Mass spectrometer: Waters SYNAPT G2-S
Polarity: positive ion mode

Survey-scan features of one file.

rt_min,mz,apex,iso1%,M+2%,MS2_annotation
1.37,166.086,9.6e3,-,-,C9H11NO2 [M+H]+
1.37,136.040,8.4e3,-,-,
1.37,343.064,7.0e3,-,-,
1.37,108.045,6.7e3,-,-,
1.37,633.096,4.7e3,-,-,
1.37,103.055,4.6e3,-,-,
1.45,229.155,2.3e5,11,1,
1.45,153.067,3.9e4,-,-,C7H8N2O2 [M+H]+
1.45,173.079,2.6e4,7,25,
1.45,196.035,1.2e4,-,-,
1.45,276.144,1.0e4,-,-,
1.45,528.993,9.4e3,-,-,
1.45,420.063,5.2e3,-,-,
1.45,187.058,3.7e3,-,-,
1.45,261.098,3.4e3,-,-,
1.45,544.968,3.0e3,28,-,
1.51,275.992,4.5e4,10,5,
1.51,254.010,1.7e4,-,-,
1.51,407.116,1.6e4,-,-,
1.51,203.082,1.3e4,-,-,
1.51,269.975,1.3e4,8,-,
1.51,218.139,9.8e3,-,-,
1.51,166.051,9.8e3,-,-,
1.51,221.093,9.2e3,-,-,
1.51,239.101,8.8e3,-,-,
1.51,184.061,6.1e3,-,-,
1.51,142.087,4.8e3,-,-,
1.51,260.150,4.0e3,-,-,
1.51,522.976,3.8e3,-,-,
1.51,130.066,3.7e3,-,-,
1.51,148.040,3.5e3,-,-,
1.51,781.994,3.3e3,38,-,
1.51,157.077,3.3e3,-,-,
1.51,158.061,2.8e3,-,-,
1.57,257.114,2.1e4,-,-,
1.57,136.063,1.7e4,-,-,
1.57,168.064,6.2e3,-,-,
1.57,232.064,6.0e3,-,-,
1.57,286.128,3.5e3,-,-,
1.57,190.018,2.9e3,-,-,
